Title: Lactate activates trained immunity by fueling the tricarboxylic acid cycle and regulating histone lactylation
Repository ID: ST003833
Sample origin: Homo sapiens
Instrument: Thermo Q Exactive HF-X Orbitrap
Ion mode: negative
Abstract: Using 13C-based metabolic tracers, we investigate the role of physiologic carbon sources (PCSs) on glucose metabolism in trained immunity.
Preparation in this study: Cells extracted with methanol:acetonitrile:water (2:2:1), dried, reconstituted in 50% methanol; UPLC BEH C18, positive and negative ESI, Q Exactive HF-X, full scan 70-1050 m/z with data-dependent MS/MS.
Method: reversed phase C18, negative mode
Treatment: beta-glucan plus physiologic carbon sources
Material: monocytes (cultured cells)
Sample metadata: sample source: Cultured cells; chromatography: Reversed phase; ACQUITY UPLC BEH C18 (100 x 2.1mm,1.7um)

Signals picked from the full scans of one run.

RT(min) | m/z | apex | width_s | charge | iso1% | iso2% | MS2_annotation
10.26 | 451.283 | 1.2e6 | 5 | - | - | - |
10.26 | 637.525 | 6.1e5 | 8 | 1 | 39 | - |
10.26 | 550.351 | 5.6e5 | 5 | 1 | 24 | - |
10.26 | 526.351 | 4.0e5 | 5 | 1 | 22 | - |
10.26 | 379.279 | 3.6e5 | 13 | - | - | - |
10.26 | 283.264 | 3.4e5 | 6 | 1 | 20 | - |
10.26 | 305.241 | 2.2e5 | 8 | - | - | - |
10.29 | 255.233 | 7.7e7 | 6 | 1 | 17 | 1 |
10.29 | 480.310 | 6.4e7 | 5 | 1 | 25 | - |
10.29 | 375.276 | 8.4e6 | 6 | 1 | 21 | - |
10.29 | 774.549 | 2.9e6 | 6 | 1 | 48 | 12 |
10.29 | 368.263 | 2.3e6 | 5 | 1 | 20 | - |
10.29 | 365.247 | 2.1e6 | 6 | 1 | 21 | 86 |
10.29 | 492.310 | 1.4e6 | 5 | - | - | - |
10.29 | 450.299 | 1.4e6 | 5 | - | - | - | C22H45NO6P-
10.29 | 770.518 | 1.3e6 | 6 | 1 | 54 | 18 | C45H74NO7P [M-H]-
10.29 | 301.239 | 1.1e6 | 5 | - | - | - | C17H33O4-
10.29 | 478.294 | 8.2e5 | 6 | 1 | 20 | - |
10.29 | 293.249 | 7.9e5 | 5 | - | - | - |
10.29 | 110.976 | 7.2e5 | 13 | - | - | - |
10.29 | 642.365 | 4.8e5 | 6 | - | - | - |
10.29 | 124.008 | 4.1e5 | 5 | - | - | - |
10.29 | 574.352 | 4.1e5 | 6 | - | - | - |
10.29 | 404.284 | 3.6e5 | 6 | - | - | - |
10.29 | 524.278 | 3.2e5 | 6 | - | - | - |
10.29 | 168.949 | 2.9e5 | 14 | - | - | - |
10.29 | 588.332 | 2.1e5 | 8 | - | - | - |
10.31 | 355.265 | 2.1e7 | 5 | 1 | 25 | - |
10.31 | 612.354 | 2.6e6 | 8 | 1 | 29 | 6 |
10.31 | 293.176 | 7.2e5 | 27 | 1 | 20 | - |
10.31 | 592.363 | 5.6e5 | 11 | 1 | 32 | - | LPC 20:2, C28H54NO7P [M+HCOO]-
10.31 | 613.338 | 2.6e5 | 6 | - | - | - |
10.31 | 464.315 | 2.5e5 | 9 | - | - | - |
10.34 | 778.565 | 2.1e5 | 14 | 1 | 46 | - |
10.36 | 377.273 | 4.1e7 | 11 | 1 | 18 | 3 |
10.36 | 465.299 | 8.5e6 | 5 | 1 | 21 | - |
10.36 | 391.289 | 3.6e6 | 25 | 1 | 18 | 2 |
10.36 | 699.500 | 1.6e6 | 11 | 1 | 40 | - | C39H73O8P [M-H]-
10.36 | 281.258 | 1.5e6 | 5 | - | - | - |
10.36 | 751.533 | 1.4e6 | 11 | 1 | 42 | 10 | C43H76O8P-
10.36 | 96.960 | 8.5e5 | 5 | - | - | - |
10.36 | 455.251 | 6.6e5 | 13 | - | - | - |
10.36 | 83.060 | 4.5e5 | 5 | - | - | - |
10.36 | 525.320 | 4.5e5 | 5 | - | - | - |
10.36 | 506.325 | 4.3e5 | 5 | - | - | - |
10.36 | 401.291 | 4.2e5 | 11 | - | - | - |
10.36 | 94.320 | 4.2e5 | 11 | - | - | - |
10.36 | 369.242 | 4.1e5 | 13 | - | - | - |
10.36 | 469.266 | 3.7e5 | 11 | 1 | 24 | - |
10.36 | 341.270 | 3.6e5 | 5 | - | - | - |
10.36 | 691.541 | 3.2e5 | 13 | 1 | 53 | - |
10.36 | 311.169 | 3.0e5 | 11 | - | - | - |
10.36 | 405.305 | 2.7e5 | 6 | - | - | - |
10.36 | 644.374 | 2.6e5 | 8 | - | - | - |
10.36 | 582.511 | 2.1e5 | 8 | 1 | 56 | - |
10.36 | 491.359 | 2.1e5 | 27 | 1 | 40 | - |
10.39 | 281.249 | 2.4e8 | 5 | 1 | 20 | 2 |
10.39 | 747.521 | 1.7e7 | 6 | 1 | 41 | 9 | PG 34:1, C40H77O10P [M-H]-
10.39 | 421.273 | 4.1e6 | 5 | - | - | - |
10.39 | 327.255 | 2.4e6 | 5 | 1 | 20 | - |
10.39 | 325.275 | 1.7e6 | 6 | - | - | - |
10.39 | 70.314 | 7.7e5 | 6 | - | - | - |
10.39 | 817.506 | 5.5e5 | 6 | 1 | 48 | - | PG 40:8, C46H75O10P [M-H]-
10.39 | 70.564 | 5.1e5 | 5 | - | - | - |
10.39 | 596.358 | 4.3e5 | 6 | 1 | 36 | - |
10.39 | 331.253 | 3.8e5 | 8 | - | - | - |
10.39 | 351.291 | 3.3e5 | 5 | - | - | - |
10.39 | 536.335 | 2.8e5 | 8 | - | - | - |
10.39 | 282.555 | 2.5e5 | 5 | - | - | - |
10.39 | 279.952 | 2.4e5 | 5 | - | - | - |
10.42 | 331.265 | 6.3e7 | 5 | 1 | 24 | - | C22H35O2-
10.42 | 70.313 | 5.2e5 | 6 | - | - | - |
10.44 | 480.310 | 5.4e7 | 5 | 1 | 25 | 3 |
10.44 | 120.079 | 5.5e5 | 5 | - | - | - |
10.44 | 1003.678 | 4.9e5 | 8 | 1 | 51 | - |
10.46 | 142.093 | 6.6e5 | 3 | - | - | - |
10.47 | 568.363 | 7.7e7 | 4 | 1 | 30 | 5 |
10.47 | 508.341 | 1.1e6 | 4 | 1 | 29 | 5 | C25H51NO7P-
10.47 | 142.344 | 2.4e5 | 3 | - | - | - |
10.48 | 494.326 | 3.6e5 | 4 | 1 | 24 | - |
10.48 | 435.289 | 3.3e5 | 5 | 1 | 19 | - | C22H44O6P-
10.51 | 506.326 | 1.4e6 | 5 | 1 | 26 | - |
10.51 | 89.025 | 4.0e5 | 67 | - | - | - |
10.51 | 327.291 | 2.2e5 | 5 | - | - | - |
10.54 | 307.265 | 1.4e7 | 6 | 1 | 22 | 2 |
10.54 | 762.513 | 2.1e6 | 10 | 1 | 43 | 11 | PE 38:6, C43H74NO8P [M-H]-
10.54 | 269.249 | 1.8e6 | 6 | 1 | 18 | - |
10.54 | 418.300 | 3.6e5 | 6 | - | - | - |
10.56 | 594.379 | 4.0e5 | 6 | 1 | 33 | - | LPC 20:1, C28H56NO7P [M+HCOO]-
10.59 | 850.567 | 2.7e6 | 15 | 1 | 48 | 13 | PC 38:6, C46H80NO8P [M+HCOO]-
10.59 | 449.304 | 5.6e5 | 5 | 1 | 22 | 3 | C23H46O6P-
10.61 | 357.281 | 3.2e6 | 7 | 1 | 25 | 3 |
10.63 | 372.313 | 1.1e6 | 4 | 1 | 20 | 2 |
10.63 | 112.052 | 3.2e5 | 22 | 1 | 5 | - |
10.65 | 464.315 | 1.0e7 | 5 | 1 | 26 | 3 | C23H47NO6P-
10.65 | 295.265 | 2.0e6 | 5 | 1 | 19 | 2 |
10.69 | 112.986 | 3.0e5 | 21 | - | - | - | C2F3O2-
10.71 | 403.307 | 3.1e6 | 5 | 1 | 23 | 3 |
10.71 | 494.326 | 8.7e5 | 5 | 1 | 23 | - | LPE 19:0, C24H50NO7P [M-H]-
10.71 | 443.248 | 7.1e5 | 5 | 1 | 19 | 6 |
